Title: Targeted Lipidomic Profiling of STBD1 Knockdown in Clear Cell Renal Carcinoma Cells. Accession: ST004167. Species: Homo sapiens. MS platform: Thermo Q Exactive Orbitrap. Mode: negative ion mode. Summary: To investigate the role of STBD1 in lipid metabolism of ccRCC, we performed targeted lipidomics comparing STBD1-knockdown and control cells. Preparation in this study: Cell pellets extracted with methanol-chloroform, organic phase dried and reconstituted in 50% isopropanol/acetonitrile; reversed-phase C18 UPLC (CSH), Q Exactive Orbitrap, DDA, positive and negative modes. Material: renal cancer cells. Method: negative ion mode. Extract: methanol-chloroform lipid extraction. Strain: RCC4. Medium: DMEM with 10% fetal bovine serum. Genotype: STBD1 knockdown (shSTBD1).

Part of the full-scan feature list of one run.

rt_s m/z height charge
1130 347.849 1.2e4 -
1132 491.115 1.4e4 -
1132 508.795 1.2e4 -
1132 212.785 1.2e4 -
1132 635.757 1.2e4 -
1132 538.151 1.2e4 -
1134 290.856 2.4e4 -
1134 254.001 1.4e4 -
1134 656.669 1.3e4 -
1135 441.824 1.9e4 -
1135 385.953 1.3e4 -
1135 375.910 1.2e4 -
1137 212.849 3.7e4 -
1137 210.848 2.3e4 -
1137 212.911 2.1e4 -
1138 608.193 1.2e4 -
1138 442.677 1.2e4 -
1140 239.092 1.3e4 -
1140 565.773 1.3e4 -
1140 518.824 1.2e4 -
1142 438.064 1.5e4 -
1142 297.171 1.4e4 -
1143 483.824 1.3e4 -
1143 405.268 1.2e4 -
1145 215.092 2.1e4 -
1145 552.121 1.2e4 -
1146 497.106 1.7e4 -
1146 362.939 1.2e4 -
1146 713.774 1.2e4 -
1149 209.082 1.5e4 -
1149 832.760 1.3e4 -
1149 427.862 1.2e4 -
1149 574.786 1.2e4 -
1151 494.818 2.6e4 -
1151 361.873 1.3e4 -
1151 658.665 1.2e4 -
1151 212.093 1.2e4 -
1154 443.301 1.4e4 -
1156 502.138 8.0e4 -
1156 497.786 1.3e4 -
1157 293.823 2.1e4 -
1157 210.077 1.2e4 -
1157 489.754 1.2e4 -
1157 224.880 1.2e4 -
1159 285.171 1.2e4 -
1161 226.963 1.5e4 -
1161 842.787 1.5e4 -
1162 249.964 1.2e4 -
1164 281.212 1.3e4 -
1165 508.795 1.3e4 -
1167 297.817 1.5e4 -
1167 362.167 1.4e4 -
1167 579.872 1.2e4 -
1167 368.872 1.2e4 -
1170 746.711 1.3e4 -
1172 383.865 1.9e4 -
1173 230.900 4.1e4 -
1175 538.754 2.3e4 -
1175 604.872 1.5e4 -
1175 518.186 1.5e4 -
1175 209.082 1.5e4 -
1175 633.761 1.4e4 -
1175 720.790 1.3e4 -
1175 328.757 1.2e4 -
1175 225.077 1.2e4 -
1176 239.165 1.5e4 -
1178 482.792 5.0e4 -
1178 575.802 2.4e4 -
1178 618.222 1.6e4 -
1178 314.242 1.5e4 -
1178 253.181 1.4e4 -
1178 890.718 1.3e4 -
1178 310.906 1.3e4 -
1179 610.736 2.5e4 -
1179 518.824 1.2e4 -
1181 754.742 3.0e4 -
1181 507.814 2.2e4 -
1181 348.814 1.5e4 -
1181 664.700 1.3e4 -
1181 382.284 1.3e4 -
1183 404.776 2.2e4 -
1183 342.237 1.4e4 -
1184 359.208 1.9e4 -
1184 561.841 1.7e4 -
1184 643.851 1.4e4 -
1184 317.966 1.3e4 -
1184 589.901 1.3e4 -
1186 542.748 2.4e4 -
1186 535.159 1.4e4 -
1186 557.741 1.4e4 -
1186 555.805 1.2e4 -
1187 483.824 1.2e4 -
1189 315.878 2.2e4 -
1189 386.932 1.2e4 -
1191 620.764 2.3e4 -
1191 297.171 1.4e4 -
1191 335.051 1.2e4 -
1192 427.862 1.2e4 -
1194 285.244 1.2e4 -
1195 519.840 2.1e4 -
